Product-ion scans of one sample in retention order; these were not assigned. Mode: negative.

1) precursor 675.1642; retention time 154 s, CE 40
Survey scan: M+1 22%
[60.8880,2];[151.8554,2];[201.0712,21];[202.0788,100];[202.9783,2];[203.0529,2];[203.0576,3];[203.0859,99];[222.1926,2];[225.0641,10];[606.9081,2]

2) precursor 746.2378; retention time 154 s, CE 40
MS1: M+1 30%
[130.0872,3];[201.0718,26];[202.0788,100];[203.0309,2];[203.0862,100];[225.0650,2];[352.4222,2]

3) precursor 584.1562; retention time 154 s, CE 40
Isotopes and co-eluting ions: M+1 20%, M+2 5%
[201.0717,25];[202.0788,100];[202.1031,4];[203.0528,2];[203.0864,93];[225.0646,2]

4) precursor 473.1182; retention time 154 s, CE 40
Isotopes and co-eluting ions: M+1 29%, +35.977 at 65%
[201.0721,30];[202.0788,100];[203.0867,97];[225.0640,7];[473.1195,3]

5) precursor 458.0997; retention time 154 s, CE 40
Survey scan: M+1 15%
[59.0140,4];[130.0875,15];[141.0172,3];[201.0717,28];[202.0788,100];[202.1030,4];[202.9779,2];[203.0863,97];[212.0909,11]

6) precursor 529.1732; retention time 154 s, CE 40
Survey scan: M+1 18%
[130.0874,6];[201.0718,23];[202.0788,100];[202.1030,4];[203.0862,93];[212.0923,3];[225.0655,3];[283.1648,2]

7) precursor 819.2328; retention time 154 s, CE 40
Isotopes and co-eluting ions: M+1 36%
[61.9888,2];[201.0719,25];[202.0788,100];[203.0523,2];[203.0865,85];[225.0651,3]

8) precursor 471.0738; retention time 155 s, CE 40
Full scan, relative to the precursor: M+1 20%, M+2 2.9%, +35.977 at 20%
[91.0481,2];[201.0719,29];[202.0280,2];[202.0788,100];[203.0865,100];[225.0646,13];[307.0686,6]

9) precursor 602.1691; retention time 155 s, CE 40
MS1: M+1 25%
[130.0875,3];[201.0313,2];[201.0716,31];[202.0586,2];[202.0788,100];[203.0864,86];[225.0646,4];[269.7328,2]

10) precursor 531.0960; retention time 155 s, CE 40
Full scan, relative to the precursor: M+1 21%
[91.9159,2];[102.1311,2];[201.0712,26];[202.0788,100];[202.1029,4];[203.0864,88];[225.0662,9];[285.0913,2];[307.0674,2]

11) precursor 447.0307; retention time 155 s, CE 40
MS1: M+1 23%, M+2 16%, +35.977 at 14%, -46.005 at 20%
[59.0140,3];[130.0660,2];[130.0872,4];[201.0254,6];[201.0718,31];[202.0788,100];[203.0867,87];[283.0264,2];[283.1608,2]

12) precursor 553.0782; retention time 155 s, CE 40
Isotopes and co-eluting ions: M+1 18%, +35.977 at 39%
[56.9751,2];[201.0717,24];[202.0788,100];[202.1031,4];[203.0867,91];[225.0647,7];[307.0667,3];[487.6731,2]

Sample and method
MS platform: Thermo Orbitrap Exploris 120
Preparation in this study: Cells extracted with cold 80% methanol, sonicated, dried and reconstituted. HILIC (Z-HILIC) LC with Orbitrap Exploris 120, negative ESI, full scan m/z 70-1050 at 120000 resolution, data-dependent MS2.
Run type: pooled QC
Sample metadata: material: Tumor cells; chromatography: HILIC; Atlantis Premier BEH Z-HILIC Column (2.1 × 100 mm, 1.7 μm)
Title: Metabolic Flux Analysis of Glycolysis and the Pentose Phosphate Pathway Using U-¹³C-Glucose Stable Isotope Tracing in Wild-type and sgTIGAR HT-29 Cl.16E Cells
